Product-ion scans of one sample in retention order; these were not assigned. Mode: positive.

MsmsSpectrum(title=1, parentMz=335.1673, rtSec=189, mass=[101.048, 105.032, 106.037, 117.064, 120.077, 134.105, 136.036, 137.056, 149.057, 149.094, 150.061, 151.057, 151.102, 159.100, 190.081, 199.063, 219.056, 237.178, 242.086, 253.009, 254.139, 257.092, 262.179, 270.060, 274.153, 275.085, 287.165, 297.195], i=[310, 620, 230, 253, 230, 241, 264, 241, 575, 253, 1000, 310, 264, 253, 241, 276, 287, 241, 287, 287, 310, 276, 241, 310, 276, 356, 276, 379])

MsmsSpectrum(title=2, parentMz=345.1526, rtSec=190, mass=[95.012, 101.060, 105.031, 108.017, 117.071, 121.062, 122.036, 133.063, 137.058, 137.089, 151.070, 163.074, 164.077, 166.079, 181.049, 182.050, 203.103, 207.083, 221.109, 281.164, 283.083, 291.194, 293.170, 301.076, 317.054, 325.094, 327.175, 343.098], i=[49, 44, 438, 68, 50, 68, 99, 63, 302, 49, 60, 1000, 186, 68, 274, 88, 55, 49, 42, 91, 63, 52, 75, 45, 44, 47, 49, 47])

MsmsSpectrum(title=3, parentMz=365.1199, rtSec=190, mass=[94.041, 105.068, 121.066, 122.034, 137.058, 145.062, 145.101, 151.075, 155.069, 163.074, 164.132, 169.119, 175.070, 177.094, 223.198, 234.193, 243.098, 252.201, 280.227, 295.134, 308.274, 327.161, 327.231, 333.247, 333.316, 345.163, 349.190, 363.181], i=[258, 174, 227, 356, 1000, 250, 197, 174, 197, 326, 182, 174, 189, 189, 189, 197, 379, 462, 189, 243, 212, 243, 371, 182, 189, 189, 182, 295])

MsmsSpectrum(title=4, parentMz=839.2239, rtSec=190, mass=[101.112, 125.062, 133.100, 137.059, 151.037, 152.043, 159.879, 169.048, 181.047, 182.048, 185.077, 186.086, 211.062, 241.070, 244.185, 255.005, 276.092, 289.113, 313.090, 316.669, 325.199, 343.100, 431.721, 505.223, 511.130, 672.421, 758.248, 789.764], i=[99, 117, 150, 139, 197, 95, 91, 131, 1000, 135, 277, 91, 153, 102, 117, 95, 91, 99, 347, 95, 150, 241, 91, 95, 91, 99, 91, 99])

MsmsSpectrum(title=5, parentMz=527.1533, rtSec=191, mass=[140.045, 153.053, 181.048, 182.051, 185.079, 199.059, 325.090, 343.100, 344.103], i=[40, 151, 1000, 91, 229, 92, 90, 174, 39])

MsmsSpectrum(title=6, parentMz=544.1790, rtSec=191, mass=[125.057, 140.044, 149.057, 153.053, 154.058, 171.064, 181.047, 182.050, 185.078, 199.059, 233.074, 293.104, 325.093, 337.104, 343.099, 344.108, 440.117], i=[37, 39, 74, 147, 34, 32, 1000, 127, 202, 113, 42, 45, 48, 230, 354, 39, 40])

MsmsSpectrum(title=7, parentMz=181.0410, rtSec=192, mass=[100.990, 101.100, 105.030, 107.066, 123.003, 123.078, 125.054, 138.029, 141.956, 145.125, 147.040, 153.052, 156.134, 163.028, 163.129, 165.089, 171.064], i=[418, 364, 364, 473, 473, 345, 364, 327, 327, 364, 382, 1000, 673, 455, 709, 327, 382])

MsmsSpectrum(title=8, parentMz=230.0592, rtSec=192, mass=[105.032, 106.035, 149.058, 150.062, 211.094, 212.098, 213.105, 215.022], i=[383, 47, 1000, 269, 581, 142, 36, 39])

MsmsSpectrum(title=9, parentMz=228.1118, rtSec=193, mass=[105.032, 106.033, 109.100, 123.080, 125.096, 127.112, 149.059, 150.061, 173.904, 211.093], i=[218, 71, 46, 31, 30, 31, 1000, 107, 31, 77])

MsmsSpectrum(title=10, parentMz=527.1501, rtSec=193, mass=[120.084, 125.059, 139.039, 149.054, 150.065, 153.054, 160.964, 181.048, 182.051, 184.107, 185.078, 199.058, 200.060, 209.085, 211.090, 227.061, 230.040, 233.076, 303.076, 325.097, 329.039, 336.098, 343.102, 391.168, 401.164, 420.265, 451.135, 491.774], i=[92, 130, 108, 85, 89, 294, 89, 1000, 250, 79, 376, 133, 101, 76, 76, 76, 76, 152, 82, 104, 82, 76, 367, 82, 85, 85, 79, 82])

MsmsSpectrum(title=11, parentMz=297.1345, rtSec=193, mass=[99.080, 133.060, 151.038, 157.064, 168.058, 177.090, 181.059, 183.074, 189.070, 199.074, 202.078, 203.084, 211.076, 213.089, 219.077, 223.074, 224.076, 227.071, 237.089, 238.087, 251.105, 255.231, 257.247, 258.252, 261.123, 279.136, 280.140, 295.177], i=[278, 260, 197, 175, 188, 740, 247, 166, 175, 336, 220, 251, 511, 363, 224, 659, 211, 274, 502, 247, 256, 188, 552, 233, 372, 1000, 767, 229])

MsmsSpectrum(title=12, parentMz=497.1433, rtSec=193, mass=[110.035, 123.042, 125.059, 127.039, 141.055, 151.038, 152.042, 153.054, 154.059, 169.047, 185.079, 205.060, 211.057, 220.085, 225.082, 227.091, 237.087, 251.106, 275.089, 279.136, 280.137, 295.079, 296.079, 297.146, 298.151, 313.089, 315.155], i=[34, 57, 102, 42, 66, 1000, 79, 157, 92, 244, 331, 36, 32, 56, 34, 31, 41, 31, 61, 88, 60, 120, 70, 168, 47, 358, 62])

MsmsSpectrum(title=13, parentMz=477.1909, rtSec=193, mass=[151.036, 165.068, 169.048, 190.076, 191.083, 195.077, 199.071, 204.088, 205.107, 210.068, 211.072, 213.087, 219.076, 223.072, 233.095, 237.088, 249.097, 250.099, 251.104, 253.066, 261.126, 267.153, 279.135, 280.138, 297.148, 298.148, 313.088, 315.159], i=[227, 56, 60, 88, 73, 83, 62, 92, 87, 67, 252, 75, 156, 175, 110, 137, 62, 75, 206, 87, 83, 62, 904, 127, 1000, 323, 112, 69])

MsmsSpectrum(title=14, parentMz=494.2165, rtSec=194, mass=[108.020, 109.027, 110.033, 123.042, 125.058, 127.041, 132.101, 151.038, 152.043, 153.053, 154.062, 169.047, 170.054, 185.079, 212.083, 219.079, 223.071, 227.085, 237.090, 253.066, 275.091, 279.135, 295.079, 296.082, 297.150, 298.152, 313.091, 315.157], i=[84, 35, 41, 38, 84, 60, 50, 1000, 78, 88, 65, 239, 49, 337, 42, 69, 52, 35, 41, 50, 77, 110, 286, 84, 233, 45, 390, 81])

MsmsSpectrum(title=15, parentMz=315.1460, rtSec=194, mass=[101.058, 105.032, 106.036, 131.085, 133.064, 139.077, 149.058, 150.063, 151.037, 165.094, 177.088, 191.102, 211.069, 213.092, 237.084, 249.147, 257.092, 261.038, 262.099, 264.124, 267.168, 279.129, 280.138, 295.080, 296.083, 297.151, 299.185, 313.204], i=[43, 202, 48, 48, 41, 72, 1000, 122, 245, 45, 135, 41, 78, 76, 52, 43, 43, 45, 43, 43, 71, 171, 78, 64, 57, 52, 43, 45])

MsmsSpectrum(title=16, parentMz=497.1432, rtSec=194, mass=[93.033, 110.036, 123.042, 125.058, 127.037, 129.094, 139.037, 151.037, 152.041, 153.052, 154.061, 169.047, 170.052, 185.079, 186.083, 253.069, 255.072, 275.087, 295.079, 296.084, 297.085, 298.149, 313.089, 314.090, 337.102, 495.220], i=[32, 55, 38, 109, 41, 33, 34, 1000, 180, 106, 55, 288, 30, 382, 39, 50, 44, 42, 279, 85, 36, 33, 316, 41, 60, 39])

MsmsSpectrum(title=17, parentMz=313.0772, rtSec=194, mass=[99.079, 100.071, 105.032, 105.071, 106.035, 109.026, 133.101, 146.101, 149.058, 150.060, 151.038, 151.115, 163.029, 165.136, 177.088, 189.068, 192.943, 195.139, 201.160, 207.012, 228.120, 265.039, 269.058, 277.177, 295.077, 302.682, 311.143, 311.179], i=[84, 71, 415, 71, 84, 77, 68, 74, 1000, 74, 238, 68, 68, 84, 164, 74, 74, 68, 68, 87, 74, 68, 74, 90, 127, 71, 161, 121])

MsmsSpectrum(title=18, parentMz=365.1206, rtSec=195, mass=[105.030, 119.081, 120.090, 130.999, 155.029, 163.074, 167.069, 173.053, 185.131, 191.067, 192.077, 195.058, 205.117, 227.178, 243.091, 256.172, 267.199, 281.080, 301.176, 309.167, 309.197, 311.079, 326.235, 327.216, 347.244, 349.196, 363.134, 363.189], i=[535, 558, 581, 558, 605, 558, 581, 535, 535, 581, 558, 581, 581, 558, 511, 511, 558, 558, 511, 511, 581, 511, 1000, 511, 511, 861, 861, 907])

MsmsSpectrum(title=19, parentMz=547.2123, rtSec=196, mass=[109.063, 137.054, 156.075, 163.074, 168.076, 191.143, 196.112, 227.121, 234.080, 235.131, 247.124, 252.094, 287.186, 311.247, 335.145, 337.104, 338.106, 339.137, 349.155, 365.131, 372.184, 389.114, 435.215, 447.255, 455.326, 459.271, 460.158, 532.360], i=[168, 200, 176, 168, 168, 168, 168, 208, 208, 216, 192, 224, 176, 184, 184, 1000, 176, 184, 184, 192, 224, 184, 224, 224, 184, 192, 176, 192])

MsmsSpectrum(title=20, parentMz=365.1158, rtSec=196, mass=[98.975, 120.087, 121.038, 145.097, 149.101, 151.111, 163.078, 164.075, 168.140, 171.110, 183.105, 187.026, 189.088, 197.113, 198.088, 201.116, 208.089, 209.092, 224.075, 243.099, 244.101, 251.122, 252.080, 285.273, 309.169, 328.212, 345.204, 363.177], i=[180, 180, 195, 180, 219, 188, 188, 320, 188, 180, 234, 188, 188, 211, 227, 180, 188, 180, 180, 203, 180, 1000, 180, 242, 398, 281, 305, 430])

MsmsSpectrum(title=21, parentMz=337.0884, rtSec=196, mass=[128.039, 135.043, 139.072, 152.046, 156.946, 186.043, 196.056, 199.083, 204.105, 206.072, 209.112, 217.106, 221.074, 245.115, 249.125, 252.143, 263.118, 264.101, 265.123, 266.102, 269.123, 275.188, 278.114, 289.170, 299.150, 326.103, 335.149, 335.181], i=[417, 434, 367, 400, 367, 400, 467, 383, 367, 367, 383, 383, 617, 383, 400, 517, 383, 450, 417, 417, 434, 383, 383, 383, 767, 434, 517, 1000])

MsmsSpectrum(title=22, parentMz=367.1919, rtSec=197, mass=[195.096, 251.123, 252.125, 309.163, 349.170, 365.135, 365.191], i=[35, 95, 45, 97, 30, 1000, 68])

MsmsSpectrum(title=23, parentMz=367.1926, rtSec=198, mass=[153.085, 163.102, 191.111, 195.095, 243.093, 251.125, 265.107, 276.099, 309.164, 310.170, 331.181, 349.201, 365.135, 365.189], i=[31, 31, 31, 36, 32, 158, 32, 31, 41, 35, 35, 35, 1000, 74])

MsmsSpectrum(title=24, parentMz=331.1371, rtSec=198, mass=[105.033, 113.059, 137.059, 141.065, 143.101, 149.058, 150.061, 151.073, 152.060, 152.076, 165.069, 167.087, 189.092, 190.092, 205.148, 227.104, 239.108, 253.111, 255.100, 277.137, 277.181, 285.106, 287.124, 293.228, 294.170, 311.160, 313.146, 331.140], i=[138, 43, 120, 55, 43, 1000, 92, 166, 49, 78, 52, 62, 57, 71, 44, 54, 43, 62, 54, 57, 55, 60, 195, 43, 43, 43, 44, 74])

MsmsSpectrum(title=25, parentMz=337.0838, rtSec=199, mass=[119.014, 128.109, 135.073, 144.054, 149.055, 159.095, 168.068, 173.127, 184.072, 184.134, 190.081, 201.119, 205.983, 207.049, 209.131, 211.097, 219.109, 247.170, 247.236, 252.120, 257.248, 273.157, 279.160, 281.183, 307.122, 320.185, 335.143, 335.180], i=[200, 182, 227, 182, 227, 200, 182, 209, 236, 209, 227, 182, 182, 209, 209, 200, 191, 227, 191, 218, 182, 382, 209, 209, 191, 182, 191, 1000])

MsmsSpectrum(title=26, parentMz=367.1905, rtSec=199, mass=[153.094, 209.117, 227.115, 243.100, 251.124, 252.115, 264.127, 267.154, 271.159, 294.090, 309.160, 310.173, 365.134, 365.192], i=[36, 32, 31, 37, 130, 40, 37, 57, 33, 31, 65, 37, 1000, 132])

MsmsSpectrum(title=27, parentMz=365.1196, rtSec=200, mass=[97.028, 98.059, 125.096, 131.083, 135.078, 139.070, 149.022, 152.058, 153.087, 155.108, 164.079, 171.032, 173.048, 181.066, 215.178, 223.094, 231.117, 233.077, 241.097, 243.099, 243.139, 251.125, 257.191, 294.209, 309.168, 317.132, 337.155, 363.190], i=[349, 394, 379, 621, 349, 333, 349, 364, 333, 333, 349, 349, 439, 364, 379, 409, 409, 394, 364, 848, 394, 1000, 379, 379, 651, 439, 379, 697])

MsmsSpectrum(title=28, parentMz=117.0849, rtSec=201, mass=[89.058, 115.054, 115.089, 117.089], i=[89, 65, 57, 1000])

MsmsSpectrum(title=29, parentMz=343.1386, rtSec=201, mass=[105.032, 106.036, 108.086, 110.973, 111.078, 135.115, 143.120, 147.112, 149.096, 153.070, 161.055, 163.074, 164.077, 203.075, 207.072, 211.171, 222.080, 225.119, 234.083, 268.081, 275.194, 279.196, 280.723, 301.138, 305.113, 305.173, 323.180, 341.264], i=[372, 54, 33, 33, 56, 36, 31, 37, 31, 32, 32, 1000, 120, 35, 35, 31, 33, 36, 39, 37, 54, 35, 37, 36, 33, 36, 33, 60])

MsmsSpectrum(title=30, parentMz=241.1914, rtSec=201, mass=[109.066, 111.080, 123.116, 125.096, 133.095, 141.044, 143.072, 154.072, 163.073, 163.110, 164.076, 165.160, 183.137, 193.072, 194.074, 209.088, 218.102, 220.102, 221.153, 223.133, 223.169, 225.146, 226.095, 229.115, 232.125, 233.083, 239.081, 239.133], i=[500, 483, 690, 414, 759, 517, 448, 396, 897, 431, 621, 465, 448, 552, 414, 396, 431, 431, 396, 741, 396, 586, 483, 396, 465, 414, 914, 1000])

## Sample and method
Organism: Homo sapiens
Mass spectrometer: maXis
Material: skin swab
Dataset: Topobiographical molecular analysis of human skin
